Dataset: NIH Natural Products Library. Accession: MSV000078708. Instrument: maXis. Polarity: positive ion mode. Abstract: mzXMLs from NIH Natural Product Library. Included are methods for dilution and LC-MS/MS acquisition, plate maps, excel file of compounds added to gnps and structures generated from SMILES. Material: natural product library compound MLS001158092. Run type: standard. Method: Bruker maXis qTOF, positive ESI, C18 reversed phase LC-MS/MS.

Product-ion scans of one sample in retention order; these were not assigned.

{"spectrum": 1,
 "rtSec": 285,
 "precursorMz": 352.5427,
 "peakList": [[104.0586,29],[105.0712,74],[130.0655,37],[132.0828,93],[163.0614,32],[164.8734,34],[168.0782,20],[171.0534,15],[187.1124,24],[187.9137,21],[188.9655,25],[191.9015,27],[194.0941,25],[213.0757,20],[238.7991,3],[253.0930,28],[256.0175,20],[258.8853,32],[264.0667,12],[285.2855,24],[292.1027,100],[314.2008,13],[333.0569,19]]}

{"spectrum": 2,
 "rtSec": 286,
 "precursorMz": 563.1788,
 "peakList": [[135.0053,55],[195.0603,51],[201.1496,42],[234.2385,7],[246.1126,61],[251.1905,42],[261.0674,57],[261.7303,36],[264.3125,18],[266.8489,52],[279.0904,49],[282.2781,69],[284.1370,46],[311.2760,45],[321.1999,64],[329.0193,51],[332.8753,57],[335.8742,49],[336.1223,100],[336.2573,31],[337.1082,46],[337.7297,36],[339.1797,60],[356.8365,61],[420.7823,57],[436.1856,54],[505.3395,31],[555.1193,48],[560.2612,33]]}

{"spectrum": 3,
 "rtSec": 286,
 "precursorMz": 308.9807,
 "peakList": [[112.0999,6],[128.0454,6],[131.0001,5],[133.9552,7],[134.9290,5],[139.8723,5],[141.0564,7],[144.1270,5],[151.9602,5],[155.0594,12],[163.8324,5],[168.0689,51],[169.0693,12],[171.0378,5],[179.0768,5],[179.1194,6],[181.0692,6],[183.0547,93],[184.0579,18],[189.8393,4],[197.0724,5],[205.0302,5],[224.0542,5],[226.7811,5],[229.8908,6],[234.9457,6],[238.9165,6],[243.2485,6],[244.0656,5],[250.8815,5],[252.0521,90],[253.0565,10],[254.0535,5],[267.0757,100],[268.0782,10],[269.0833,7]]}

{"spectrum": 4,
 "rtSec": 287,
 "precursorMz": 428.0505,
 "peakList": [[105.0729,61],[106.0906,17],[120.0933,38],[128.0487,30],[129.1004,33],[132.0775,17],[146.0569,54],[146.0785,30],[147.0616,25],[148.8870,34],[187.7991,30],[190.0478,37],[196.0845,20],[211.9181,25],[212.0833,16],[213.0990,21],[214.1025,23],[215.0967,37],[233.8122,20],[241.0910,100],[242.0938,67],[243.0949,72],[251.0896,29],[255.1000,63],[256.0985,31],[279.1117,76],[282.7866,17],[283.0951,35],[284.0981,30],[290.0248,17],[300.8688,23],[328.1607,23],[375.1071,22],[404.1540,20],[417.1648,19],[418.1816,21]]}

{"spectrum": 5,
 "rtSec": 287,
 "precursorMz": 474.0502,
 "peakList": [[120.0540,18],[135.0793,21],[164.9297,21],[173.0348,15],[174.9381,15],[184.0514,17],[193.9888,16],[196.0511,18],[222.0347,16],[227.1349,15],[233.9827,15],[236.9635,15],[239.0564,100],[240.0502,21],[241.0620,20],[246.9908,21],[247.1817,26],[250.1759,79],[251.1778,20],[254.1390,15],[266.0822,19],[268.1934,24],[280.1088,20],[284.1571,19],[285.1612,15],[303.1378,15],[324.1142,15],[324.9167,20],[325.1248,22],[333.8711,17],[387.1596,18],[390.1428,22],[391.1407,17],[391.1761,17],[422.6665,23],[436.1275,17]]}

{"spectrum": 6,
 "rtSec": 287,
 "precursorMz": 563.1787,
 "peakList": [[135.0099,98],[158.9652,82],[189.0394,93],[220.9476,100],[222.9164,88],[236.1217,63],[242.0116,66],[251.1779,68],[263.1296,77],[287.0565,64],[289.0664,82],[293.1038,48],[295.9969,57],[329.0266,79],[335.2180,79],[336.1167,71],[337.1265,73],[343.8213,39],[349.0407,37],[351.8575,43],[399.1124,88],[410.8555,57],[447.2915,64],[459.5561,64],[471.2042,57],[474.1422,75],[500.3010,70],[502.1635,84],[523.6584,39],[531.5168,59],[536.8481,43],[554.4678,66],[557.3255,71],[557.6545,63],[560.9870,48],[561.2935,45]]}

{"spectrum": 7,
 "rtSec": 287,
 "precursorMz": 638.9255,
 "peakList": [[168.9489,31],[208.8207,27],[227.9545,27],[241.9187,24],[251.1747,34],[260.7685,22],[285.1376,28],[289.0598,100],[328.2202,4],[330.9355,30],[331.0670,40],[336.1041,41],[343.8729,23],[359.2090,4],[386.8190,9],[397.2537,49],[413.2755,34],[416.0598,23],[454.2468,36],[472.3411,13],[472.8950,38],[485.0999,23],[493.5219,20],[496.0808,35],[498.7886,16],[503.0291,26],[503.4980,28],[524.7567,38],[528.7581,22],[547.8096,36],[632.5425,24],[633.8446,12],[635.0854,4],[636.7341,13],[637.3168,28]]}

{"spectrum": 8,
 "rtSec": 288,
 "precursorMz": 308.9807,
 "peakList": [[108.9177,4],[110.0965,5],[116.8440,5],[120.0541,4],[124.8484,6],[140.0560,6],[141.0565,4],[155.0581,5],[167.0640,7],[168.0318,4],[168.0693,58],[169.0719,10],[170.0813,6],[179.9435,6],[183.0546,100],[184.0595,34],[211.0904,5],[216.0523,5],[222.8837,5],[224.0533,11],[237.9757,6],[239.0813,6],[243.1462,5],[252.0522,99],[252.9127,5],[253.0568,25],[254.0661,13],[267.0773,66],[268.0769,17],[269.0905,7],[300.1517,5]]}

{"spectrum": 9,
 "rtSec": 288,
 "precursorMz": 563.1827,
 "peakList": [[139.0802,82],[166.1692,68],[169.9334,95],[198.8197,58],[223.8505,72],[267.0832,45],[273.1642,75],[288.9379,57],[307.2441,48],[307.8204,73],[313.8871,53],[314.1974,48],[336.1334,53],[337.1151,60],[342.8441,58],[352.0853,72],[358.0031,63],[371.2394,60],[395.4510,78],[396.1796,57],[422.8221,63],[428.7112,68],[436.2856,100],[447.2916,48],[457.0977,82],[457.3147,47],[458.1110,53],[472.1034,65],[478.4948,53],[482.8802,47],[493.1330,60],[505.3158,53],[520.4617,55],[524.4012,67],[533.2390,70],[544.8651,83]]}

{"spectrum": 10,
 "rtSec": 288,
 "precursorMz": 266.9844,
 "peakList": [[96.1039,16],[148.9745,25],[168.0651,34],[178.1166,21],[183.0520,100],[198.9882,25],[252.0588,20],[253.0655,26]]}

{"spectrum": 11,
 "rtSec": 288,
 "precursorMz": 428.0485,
 "peakList": [[103.0541,42],[105.0700,71],[106.0650,85],[107.0625,50],[128.0465,42],[134.0552,45],[135.0701,42],[136.1548,32],[146.0612,100],[149.0158,33],[160.0864,53],[167.0895,58],[172.0832,42],[177.9254,58],[179.1434,48],[205.0815,43],[213.0981,51],[215.0968,39],[238.1200,57],[239.0607,50],[241.0846,33],[242.0858,78],[253.1311,38],[256.1005,42],[261.8560,52],[267.1710,42],[279.1171,38],[320.8862,36],[340.2289,63],[341.2392,36],[342.2437,37],[343.1947,38],[348.7620,36],[358.0633,41],[361.1771,39],[370.1435,46]]}

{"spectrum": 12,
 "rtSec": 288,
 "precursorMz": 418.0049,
 "peakList": [[116.0386,20],[134.0543,23],[145.0844,26],[152.1591,25],[181.9406,12],[190.9406,22],[196.0570,25],[201.2462,20],[208.1311,21],[240.0406,100],[241.0280,25],[241.0836,24],[257.1047,15],[258.0502,14],[259.0455,17],[296.9703,17],[306.1009,19],[309.3513,11],[321.2000,27],[324.0968,75],[325.0905,27],[325.1285,9],[326.0946,21],[342.1021,21],[352.9597,23],[354.1161,18],[375.1419,9],[378.7703,19]]}

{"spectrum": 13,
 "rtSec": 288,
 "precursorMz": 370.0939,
 "peakList": [[120.0933,30],[157.0963,30],[160.0876,100],[161.1837,16],[172.9433,32],[178.9810,5],[189.8887,8],[191.1056,38],[203.0714,31],[213.1194,31],[213.1426,23],[257.1382,25],[267.1450,22],[272.1551,39],[276.0036,47],[284.1069,43],[294.2908,30],[313.2104,28],[346.8467,25]]}

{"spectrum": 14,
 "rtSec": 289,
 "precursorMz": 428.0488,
 "peakList": [[105.0715,80],[106.0674,83],[106.0907,35],[107.0687,24],[120.0847,15],[128.0466,21],[129.0507,25],[134.0659,28],[146.0625,50],[147.0617,24],[152.0929,22],[160.0739,26],[168.0861,27],[170.8948,30],[172.0938,32],[209.8749,24],[210.1258,19],[211.1512,15],[211.8285,16],[213.1108,33],[215.1232,41],[236.9606,23],[241.0872,100],[241.3063,15],[242.0768,26],[243.0873,23],[249.0786,45],[255.1047,19],[256.0911,15],[257.8714,17],[264.1510,19],[274.8972,20],[279.0981,31],[283.0982,28],[322.2641,16],[323.0041,19]]}

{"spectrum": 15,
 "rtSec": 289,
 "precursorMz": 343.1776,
 "peakList": [[109.1089,10],[121.0667,11],[134.9915,12],[139.1085,8],[146.0449,7],[183.1749,11],[183.8977,4],[224.2438,3],[231.2661,9],[235.1259,7],[240.2321,100],[241.2354,16],[242.0118,3],[242.2409,8],[242.7833,7],[327.6781,16]]}

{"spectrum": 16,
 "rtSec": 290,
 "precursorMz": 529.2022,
 "peakList": [[112.0768,93],[123.1146,32],[130.0475,20],[130.0701,31],[135.0401,28],[148.9576,24],[172.0389,22],[184.0029,29],[202.0235,34],[204.1450,24],[233.0492,24],[240.2285,24],[248.2626,25],[250.0501,25],[250.1729,30],[251.1213,29],[254.1170,22],[263.0717,24],[263.1178,100],[264.1090,23],[268.2299,24],[270.9549,24],[291.1175,23],[304.1542,33],[305.1437,29],[342.2590,54],[345.0474,23],[359.0999,26],[376.8170,24],[412.1989,28],[466.1462,28],[482.3925,49],[482.4179,25],[483.3792,25],[486.4558,27],[526.1623,23]]}

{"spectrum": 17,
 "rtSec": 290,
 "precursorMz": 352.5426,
 "peakList": [[103.0542,48],[105.0702,29],[106.0661,42],[117.0399,34],[118.0692,100],[130.0658,32],[132.0787,63],[167.0838,15],[174.0234,35],[183.0108,37],[205.0703,42],[221.0987,31],[263.8907,5],[266.1344,43],[284.1650,40],[292.1114,66],[293.1181,47],[298.0484,30],[302.1720,42],[318.1328,36]]}

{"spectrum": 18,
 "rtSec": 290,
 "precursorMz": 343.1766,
 "peakList": [[95.0902,13],[98.0572,14],[109.0986,11],[128.9491,15],[183.1698,14],[201.1222,11],[212.8524,9],[225.0494,12],[225.0733,16],[239.0148,5],[240.2332,100],[241.2373,28],[243.0751,11],[244.0970,6],[309.1732,4],[313.9544,4]]}

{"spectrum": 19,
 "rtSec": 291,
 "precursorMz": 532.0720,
 "peakList": [[105.0689,17],[106.0641,35],[107.0626,17],[112.0845,26],[117.0787,21],[130.0656,45],[139.9031,23],[155.0152,50],[166.8602,18],[184.0517,17],[211.0154,17],[218.0994,20],[223.2734,25],[240.1087,17],[250.1826,20],[255.1334,20],[258.0282,22],[261.7597,19],[263.1194,100],[264.1190,34],[285.1212,21],[290.0354,25],[305.1792,22],[308.1324,23],[309.1347,18],[323.2404,18],[337.8985,18],[402.1046,24],[412.1956,21],[416.2472,17],[417.6533,21],[451.1266,17],[482.3833,16],[529.3815,18],[529.8120,18],[530.5269,18]]}

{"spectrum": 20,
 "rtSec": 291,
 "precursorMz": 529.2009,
 "peakList": [[96.0338,26],[105.0683,21],[106.0644,24],[109.0674,14],[112.0760,37],[119.0857,20],[130.0655,100],[139.0194,17],[151.0932,20],[155.0181,52],[158.0790,26],[204.1082,19],[211.0704,16],[212.1590,17],[230.8820,20],[235.1749,21],[240.1155,37],[253.2011,16],[255.9384,16],[263.1157,89],[264.1308,19],[281.2090,16],[285.9755,21],[291.0973,21],[295.2001,19],[297.0872,21],[298.8084,15],[298.9391,19],[308.1456,21],[354.9409,23],[373.2366,18],[390.8737,16],[394.9055,19],[407.0847,16],[437.7881,15],[482.3910,17]]}

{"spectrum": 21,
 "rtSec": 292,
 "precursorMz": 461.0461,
 "peakList": [[119.0662,93],[123.0229,70],[132.0732,50],[160.0741,54],[171.0954,52],[176.0695,35],[186.0443,70],[187.0746,15],[203.0802,70],[212.8989,80],[213.2010,48],[233.0768,46],[243.9727,56],[252.8497,72],[269.1170,85],[283.1420,98],[292.8522,67],[293.1042,50],[295.8947,74],[304.8907,50],[309.0333,33],[316.9096,61],[337.2915,57],[357.9923,44],[361.1625,83],[370.4044,9],[403.1071,100],[417.1492,50],[446.2868,61],[451.8752,70],[453.2852,46],[458.1693,81],[459.1707,69]]}

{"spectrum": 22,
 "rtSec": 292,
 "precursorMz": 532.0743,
 "peakList": [[103.0543,20],[105.0703,21],[106.0661,22],[112.0776,42],[113.0799,18],[124.1247,17],[130.0612,22],[131.0721,19],[152.0807,17],[153.0099,22],[155.0178,35],[158.0634,22],[160.0794,17],[167.0788,18],[168.0708,24],[176.0722,19],[184.0474,16],[184.0523,20],[195.0968,18],[202.0010,22],[210.1260,20],[240.0997,44],[241.1087,22],[245.0931,16],[251.1815,20],[263.1169,100],[264.1173,55],[305.1167,22],[308.1360,55],[309.1383,16],[336.1677,31],[339.9064,16],[408.8053,20],[461.1881,17],[477.2555,18],[529.3999,17]]}

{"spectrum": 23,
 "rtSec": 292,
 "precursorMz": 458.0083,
 "peakList": [[132.0800,85],[144.0938,53],[147.9877,70],[165.9181,75],[180.1146,9],[236.1680,96],[237.2489,100],[264.1189,72],[273.8754,34],[278.9280,77],[344.1541,74],[392.3744,60],[447.8312,43]]}

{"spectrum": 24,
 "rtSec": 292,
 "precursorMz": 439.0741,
 "peakList": [[98.0611,21],[112.1296,10],[126.0926,20],[136.1712,5],[140.1033,19],[155.1370,22],[175.0279,18],[185.1035,20],[187.0910,17],[190.9161,17],[213.0848,14],[217.0895,20],[229.8640,16],[241.0857,100],[242.0872,27],[246.1506,16],[253.0935,12],[255.0975,37],[271.8600,13],[278.7751,8],[280.9960,8],[283.0951,17],[283.1319,22],[284.0704,15],[287.8837,19],[297.0873,20],[300.8832,19],[304.7726,20],[313.0277,18],[349.1046,10],[354.9298,16],[367.1824,11],[371.2898,16],[380.2054,15],[382.2261,7],[419.3920,18]]}

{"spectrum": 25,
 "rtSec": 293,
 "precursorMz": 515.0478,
 "peakList": [[106.0744,34],[107.8900,24],[119.0597,35],[133.0447,38],[133.0746,30],[135.0541,30],[146.8592,30],[147.0538,71],[148.0627,53],[163.1225,37],[174.0078,45],[175.0543,24],[177.0242,29],[179.0486,100],[189.1040,42],[217.0994,45],[224.1457,24],[239.9111,24],[244.0287,26],[244.1095,44],[245.1135,36],[250.8346,29],[254.8824,30],[289.1921,24],[294.1240,29],[307.1259,26],[308.1706,37],[322.0536,24],[336.1653,49],[340.1303,25],[387.0428,35],[392.9975,26],[466.3400,27],[471.2828,30],[473.2118,27],[513.3203,39]]}

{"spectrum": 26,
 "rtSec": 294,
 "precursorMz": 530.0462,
 "peakList": [[106.0681,18],[107.0708,20],[111.0887,15],[112.0781,62],[112.9444,19],[113.0735,13],[115.0247,13],[123.1177,16],[128.9490,15],[130.0633,13],[131.0685,12],[135.0470,14],[139.0193,14],[155.0168,12],[156.0181,13],[184.0423,34],[193.0531,21],[198.0768,19],[215.0093,23],[240.0973,33],[240.1188,15],[255.1460,16],[263.1179,41],[263.1447,100],[264.1347,12],[286.0662,12],[291.1193,15],[292.1201,18],[307.1012,19],[379.1657,14],[398.8940,20],[399.4825,15],[408.9659,12],[412.1962,12],[426.0862,16],[458.0898,22]]}

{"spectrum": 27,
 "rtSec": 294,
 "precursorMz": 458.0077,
 "peakList": [[108.0016,80],[132.0822,78],[157.0889,80],[164.8736,44],[196.9384,82],[220.9300,76],[233.0765,73],[237.1199,22],[239.1347,56],[285.8911,60],[294.8956,22],[337.1231,75],[339.1360,73],[346.7394,42],[356.0927,55],[366.2901,53],[375.1459,18],[404.1743,18],[421.1583,100],[456.1920,51]]}

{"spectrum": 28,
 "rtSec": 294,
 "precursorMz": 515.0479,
 "peakList": [[128.0533,31],[146.0670,45],[147.0544,100],[161.0347,52],[163.1246,49],[176.0958,22],[186.9302,43],[189.0998,57],[204.0113,29],[210.1373,15],[217.1028,32],[223.1930,20],[227.9938,31],[244.1068,37],[245.1213,47],[251.9294,33],[274.8344,30],[291.1412,38],[293.9087,27],[294.0076,28],[308.1764,27],[319.1382,45],[320.1452,57],[336.1620,38],[336.1689,31],[336.1824,29],[336.2868,12],[371.1245,37],[371.1667,46],[372.9627,25],[376.7223,5],[418.2104,30]]}

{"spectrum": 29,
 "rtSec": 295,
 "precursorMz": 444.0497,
 "peakList": [[99.0549,41],[105.0743,43],[124.0736,29],[128.0735,54],[129.0756,36],[130.0838,28],[142.0864,96],[143.0848,25],[149.0572,19],[159.9304,30],[170.0802,100],[171.0093,35],[171.0850,28],[190.0589,24],[203.0715,29],[218.8906,30],[219.0674,54],[219.1056,26],[219.1409,29],[227.0601,28],[231.0860,28],[232.0688,25],[241.8848,28],[247.0629,31],[260.0492,27],[287.1208,21],[291.1514,21],[296.8709,28],[315.1225,23],[335.1891,29],[353.1618,27],[374.2097,24],[376.1565,30],[388.1356,24],[441.1339,26],[442.1545,24]]}

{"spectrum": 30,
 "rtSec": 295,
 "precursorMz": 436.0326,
 "peakList": [[114.0555,57],[116.0644,41],[126.0890,49],[128.0706,100],[130.1009,55],[142.0334,12],[142.0890,45],[170.0788,15],[175.0804,46],[176.0931,63],[187.0858,54],[203.0885,29],[215.0881,55],[217.0423,32],[222.8571,45],[229.0558,47],[233.1525,52],[237.0831,48],[249.0877,49],[251.1087,37],[257.0921,56],[269.9565,41],[272.0829,47],[278.0475,44],[279.0965,46],[306.1184,45],[343.2608,32],[344.0725,35],[358.1067,30],[358.3648,33],[362.1348,35],[362.1714,40],[363.1733,29],[366.1987,42],[390.1458,43],[391.1768,51]]}

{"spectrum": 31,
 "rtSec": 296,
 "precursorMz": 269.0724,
 "peakList": [[97.0624,10],[103.0546,8],[104.0608,12],[105.0700,100],[106.0313,4],[106.0762,7],[138.9607,8],[140.0467,6],[169.0060,6],[169.0655,8],[181.0613,7],[182.8870,4],[187.8893,9],[194.9743,11],[200.0566,8],[204.0740,7],[208.0910,8],[212.9859,9],[224.0383,7],[254.2598,8],[264.0120,10]]}

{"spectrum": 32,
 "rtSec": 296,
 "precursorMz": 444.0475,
 "peakList": [[99.0529,13],[103.0098,18],[113.1032,12],[128.0719,100],[129.0773,36],[130.0835,19],[135.0031,13],[142.0852,63],[161.0701,14],[168.1094,12],[170.0819,71],[173.0612,12],[175.0752,15],[177.0930,13],[189.0643,15],[197.1704,12],[203.0630,22],[219.0615,25],[219.1823,15],[220.0671,12],[221.1816,12],[231.0618,29],[233.0796,11],[256.0943,13],[259.0508,36],[260.0525,17],[261.0652,17],[273.1083,16],[279.8893,12],[297.0322,12],[297.9488,13],[315.1278,16],[316.1552,19],[349.0820,11],[388.1385,50],[420.0482,15]]}

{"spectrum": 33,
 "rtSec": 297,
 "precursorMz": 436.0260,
 "peakList": [[98.0611,30],[124.0980,44],[128.0681,73],[130.0861,31],[142.0829,100],[143.1373,35],[166.0718,42],[170.0804,74],[208.0910,42],[213.1544,44],[223.1098,38],[227.0902,41],[229.0546,55],[235.0528,31],[237.2365,42],[241.0869,34],[242.0830,40],[249.0818,29],[262.0881,45],[266.0922,34],[279.1041,46],[280.1008,35],[288.0794,26],[297.1352,41],[340.1227,28],[341.9605,38],[348.1198,45],[349.1638,38],[358.1316,43],[359.1227,41],[365.6773,35],[372.6599,27],[390.1656,32],[390.1970,41],[391.1687,38],[418.1658,36]]}

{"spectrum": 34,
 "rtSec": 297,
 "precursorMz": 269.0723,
 "peakList": [[102.0424,6],[103.0529,24],[104.0578,11],[105.0698,100],[105.1212,2],[106.0752,17],[110.9775,7],[118.9207,8],[125.9852,8],[149.0937,4],[151.0393,10],[154.0604,6],[160.9211,7],[174.1284,7],[179.9863,6],[189.2202,8],[197.0111,8],[198.1163,7],[200.9443,5],[206.0690,11],[212.1415,8],[233.0158,8],[242.9756,4],[256.9103,2],[265.0251,10]]}

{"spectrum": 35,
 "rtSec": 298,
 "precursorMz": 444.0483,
 "peakList": [[128.0707,67],[129.0733,27],[129.1095,30],[130.0861,24],[130.9524,25],[131.1027,23],[142.0892,61],[143.0920,23],[144.0817,33],[144.1625,14],[170.0806,100],[170.9859,18],[171.0874,21],[173.0742,18],[182.8358,12],[185.0709,22],[217.9112,19],[219.0608,26],[229.1191,18],[231.0634,43],[233.1130,22],[240.1700,26],[252.9666,19],[274.0464,11],[274.1223,42],[287.9781,20],[288.9516,20],[301.8296,12],[327.2603,30],[332.9810,11],[337.8361,15],[343.8142,22],[361.1697,17],[388.1285,19],[389.1558,22],[423.1171,14]]}

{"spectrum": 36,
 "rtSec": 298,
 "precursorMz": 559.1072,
 "peakList": [[106.0887,22],[188.0394,17],[227.1321,11],[265.1256,11],[284.8657,15],[290.8459,25],[290.9783,6],[291.1435,100],[292.1167,7],[292.1473,52],[297.0699,13],[304.9287,12],[315.9570,13],[320.9328,11],[475.0532,19],[495.0533,5]]}

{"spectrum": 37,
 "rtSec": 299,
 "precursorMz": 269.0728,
 "peakList": [[96.0864,7],[103.0541,17],[105.0703,100],[105.1151,7],[106.0737,12],[106.9308,5],[106.9967,2],[115.0567,6],[139.0589,7],[144.0148,8],[154.0357,8],[166.0589,4],[176.0113,6],[187.1480,4],[200.0566,7],[215.8682,3],[218.0287,7],[230.0329,6],[239.1655,7]]}

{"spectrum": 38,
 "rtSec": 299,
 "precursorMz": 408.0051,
 "peakList": [[106.9678,26],[107.0523,45],[117.0873,54],[118.0657,100],[135.0355,46],[135.0517,50],[147.0496,46],[147.0810,41],[149.1204,32],[161.0954,51],[170.1671,34],[173.0997,48],[187.1453,42],[189.0943,48],[201.0938,48],[217.0875,74],[218.0904,43],[227.0751,38],[228.0900,47],[228.8902,29],[229.0926,86],[230.0932,47],[241.0900,51],[274.1037,24],[275.1084,38],[290.8798,35],[291.9466,65],[305.1199,15],[306.2717,5],[330.1868,36],[359.2508,48],[362.1462,33],[405.2394,42]]}

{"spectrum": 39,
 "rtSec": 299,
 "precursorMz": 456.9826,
 "peakList": [[103.0521,29],[115.0514,33],[129.0666,27],[130.0633,44],[131.0731,41],[139.0498,27],[143.0753,32],[144.0834,35],[145.9608,37],[149.0888,32],[154.0629,40],[155.0600,33],[156.0877,29],[157.0831,29],[158.0820,35],[159.0833,27],[165.1906,30],[170.0477,32],[171.0904,100],[171.1161,29],[183.0943,32],[184.0874,30],[188.0683,78],[197.0558,31],[199.0894,29],[200.0875,35],[225.0544,70],[249.0441,31],[257.0889,29],[274.1420,34],[330.1361,28],[354.1125,30],[366.1302,35],[411.1400,37],[412.1397,28],[454.2981,49]]}

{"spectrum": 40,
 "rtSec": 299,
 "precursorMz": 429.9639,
 "peakList": [[107.9685,27],[116.0667,29],[117.0695,27],[124.9775,26],[127.0127,27],[131.0799,35],[135.0864,35],[140.9006,29],[145.0647,31],[147.0545,28],[147.0822,41],[152.0217,37],[154.0482,30],[158.0658,30],[163.0362,26],[166.0076,31],[173.0559,46],[174.1599,38],[175.0794,58],[182.0132,38],[189.0533,26],[190.0597,47],[191.0767,69],[192.9121,26],[203.0706,100],[204.0739,26],[231.0785,28],[232.0719,26],[249.0723,44],[260.9358,26],[261.9946,27],[293.9974,33],[327.0911,34],[331.1784,26],[353.3003,26],[428.3653,28]]}
